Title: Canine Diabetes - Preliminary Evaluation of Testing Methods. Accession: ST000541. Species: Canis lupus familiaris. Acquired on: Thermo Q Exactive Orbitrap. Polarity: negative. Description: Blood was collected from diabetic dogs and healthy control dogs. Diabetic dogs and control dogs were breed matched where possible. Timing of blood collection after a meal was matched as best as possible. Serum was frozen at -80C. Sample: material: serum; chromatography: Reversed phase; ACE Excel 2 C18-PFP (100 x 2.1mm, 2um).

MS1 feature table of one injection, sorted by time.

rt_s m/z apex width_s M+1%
39 766.8541 3.5e5 1 19
39 861.3500 3.3e5 2 76
39 725.3746 3.3e5 2 -
39 868.8353 3.2e5 1 18
39 732.8613 3.2e5 1 -
39 800.8482 3.1e5 1 24
39 622.8911 3.1e5 2 -
39 691.3810 2.9e5 2 43
39 698.8669 2.3e5 2 -
39 895.3431 2.2e5 2 60
39 863.8248 2.2e5 1 -
39 876.8208 2.0e5 1 -
39 929.3373 1.9e5 2 123
39 902.8293 1.9e5 1 -
39 936.8210 1.8e5 2 -
39 944.8096 1.5e5 1 -
39 625.8677 1.3e5 1 -
39 970.8138 1.2e5 2 -
39 792.3536 1.0e5 2 -
39 869.3357 9.2e4 1 62
39 835.3418 7.9e4 1 91
39 997.3236 7.0e4 1 -
39 604.8716 6.4e5 2 12
39 594.8529 6.0e5 1 -
39 400.9092 5.5e5 2 -
39 332.9218 5.5e5 2 -
39 730.8287 5.2e5 1 -
39 798.8165 5.1e5 1 -
39 662.8401 5.0e5 1 -
39 727.8499 4.6e5 1 -
39 866.8040 4.6e5 1 -
39 264.9343 4.2e5 2 -
39 795.8374 3.5e5 1 -
39 934.7937 3.5e5 1 -
39 761.8449 2.9e5 1 -
39 829.8303 2.8e5 1 27
39 693.8565 2.8e5 1 21
39 232.9350 2.5e5 1 -
39 659.8608 2.1e5 1 -
39 931.8130 1.8e5 1 -
39 897.8182 1.7e5 1 -
39 664.8759 1.5e5 1 -
39 113.9808 1.4e5 2 -
39 388.8757 1.1e5 1 -
39 696.8357 1.1e5 1 -
39 208.9374 9.4e4 1 -
39 796.3395 9.4e4 1 -
39 98.9555 8.7e4 1 -
39 524.8511 8.2e4 1 -
39 298.9066 7.9e4 1 -
39 882.7769 7.8e4 1 -
39 719.8595 3.1e5 1 -
39 923.8206 1.8e5 1 -
39 822.8405 1.2e5 1 -
39 957.8106 1.1e5 1 -
39 686.8622 8.1e4 1 -
39 762.8386 7.9e4 1 -
39 850.8199 4.8e5 1 -
39 304.9034 3.9e5 1 -
39 128.9597 2.6e5 2 -
39 312.8771 2.3e5 1 -
39 784.8310 2.1e5 1 -
40 244.8880 3.0e5 1 -
40 236.9163 2.5e5 1 -
40 294.8747 2.4e5 1 -
40 154.9187 1.9e5 1 -
40 148.9437 1.7e5 1 -
40 176.9006 1.5e5 1 -
40 146.9467 5.2e5 1 -
40 610.7360 5.1e5 1 -
40 616.7705 5.0e5 1 -
40 426.8303 4.6e5 1 -
40 494.8181 3.7e5 1 -
40 368.8711 3.3e5 1 -
40 226.8871 1.4e5 1 -
40 538.7539 5.8e5 1 -
40 542.7482 5.7e5 1 -
40 658.6656 4.9e5 1 -
40 656.6681 4.7e5 1 -
40 666.6976 4.5e5 1 -
40 668.6946 4.3e5 1 -
40 596.7138 3.9e5 1 -
40 476.7577 3.2e5 2 -
40 716.6246 2.6e5 1 -
40 726.6519 2.5e5 1 -
40 660.6632 2.3e5 1 -
40 602.7020 2.2e5 1 -
40 544.7442 2.1e5 1 -
40 312.8638 2.0e5 2 -
40 314.8609 1.6e5 1 -
40 654.6707 1.5e5 1 -
40 556.7243 1.2e5 1 -
40 528.7264 5.2e5 2 -
40 646.6412 4.7e5 2 27
40 592.6749 4.3e5 2 -
40 586.6856 4.2e5 2 -
40 206.9726 4.1e5 1 -
40 534.7147 3.4e5 2 -
40 650.6343 2.9e5 2 -
40 714.6281 2.4e5 1 -
40 822.5117 2.4e5 2 -
40 150.9828 2.1e5 1 -
40 618.6582 1.9e5 1 -
40 677.6161 1.9e5 1 -
40 418.7991 1.6e5 1 -
40 555.6858 1.5e5 1 -
40 832.5407 1.5e5 1 -
40 826.5087 1.4e5 2 -
40 615.6415 1.4e5 2 -
40 594.6746 1.4e5 1 -
40 370.8227 1.3e5 2 -
40 556.6833 9.3e4 2 -
40 638.6081 6.3e5 2 28
40 648.6371 6.2e5 2 -
40 518.6988 4.9e5 2 -
40 408.7696 4.4e5 3 -
40 636.6133 4.0e5 3 51
40 350.8111 3.6e5 3 -
40 706.5969 3.5e5 1 29
40 633.5937 3.3e5 2 -
40 292.8523 3.0e5 2 -
40 584.6442 2.9e5 2 -
40 694.5741 2.7e5 2 -
40 824.5089 2.3e5 2 -
40 609.6294 2.3e5 2 -
40 635.5926 2.1e5 1 -
40 704.6009 2.1e5 2 -
40 659.5553 1.9e5 2 -
40 693.5489 1.5e5 1 -
40 544.6587 1.5e5 1 -
40 585.6635 1.5e5 2 -
40 672.6011 1.5e5 2 -
40 774.5835 1.5e5 1 -
40 176.9621 1.5e5 2 -
40 545.6573 1.4e5 2 -
40 612.6438 1.3e5 2 -
40 692.5484 1.3e5 1 -
40 676.6195 9.9e4 1 -
40 527.7052 9.6e4 2 -
41 164.9095 6.4e5 3 -
41 802.4594 5.7e5 2 -
41 524.6868 5.6e5 3 -
41 576.6573 4.8e5 2 -
41 696.5692 4.0e5 2 41
41 626.5837 3.7e5 2 46
41 575.6345 2.6e5 2 -
41 657.5612 2.4e5 1 -
41 658.5592 2.3e5 2 -
41 507.6476 2.2e5 2 -
41 610.6302 1.9e5 1 -
41 643.6218 1.9e5 1 -
41 400.7382 1.9e5 2 -
41 517.6752 1.9e5 2 -
41 662.5732 1.9e5 2 -
41 565.6051 1.7e5 2 -
41 613.6450 1.7e5 2 -
41 554.6867 1.6e5 2 -
41 551.6699 1.6e5 2 -
41 614.6422 1.6e5 2 -
41 526.6824 1.6e5 2 -
41 832.4458 1.6e5 1 -
41 596.5803 1.4e5 2 -
41 642.6100 1.4e5 1 -
41 862.4087 1.3e5 2 -
41 820.5130 1.3e5 1 -
41 573.6351 1.3e5 2 -
41 683.5168 1.2e5 1 -
41 622.6287 9.7e4 2 -
41 574.6150 5.5e5 2 -
41 814.4814 4.1e5 2 -
41 599.5997 2.9e5 2 54
41 808.4563 2.6e5 2 -
41 746.4918 2.3e5 2 -
41 667.5888 2.2e5 2 -
41 623.5647 2.2e5 2 -
41 744.5000 2.0e5 1 -
41 576.6121 1.9e5 2 -
41 663.5734 1.9e5 2 -
41 810.4832 1.8e5 2 -
41 342.7790 1.8e5 2 -
41 668.5877 1.8e5 2 69
41 756.5213 1.7e5 2 -
41 654.5369 1.7e5 1 -
41 608.6380 1.5e5 2 -
41 664.5670 1.5e5 1 -
41 602.6136 1.4e5 2 -
41 754.5243 1.3e5 2 -
41 764.5538 1.2e5 2 -
41 700.5617 1.2e5 1 -
41 614.5966 1.2e5 2 -
41 274.7920 6.3e5 3 -
41 686.5398 4.9e5 2 -
41 566.6262 4.4e5 2 -
41 458.6967 4.1e5 2 -
41 688.5349 3.8e5 2 -
41 420.7499 3.2e5 2 -
41 604.6129 2.7e5 2 -
41 690.5343 2.3e5 2 -
41 687.5344 2.0e5 1 -
41 605.6131 2.0e5 2 -
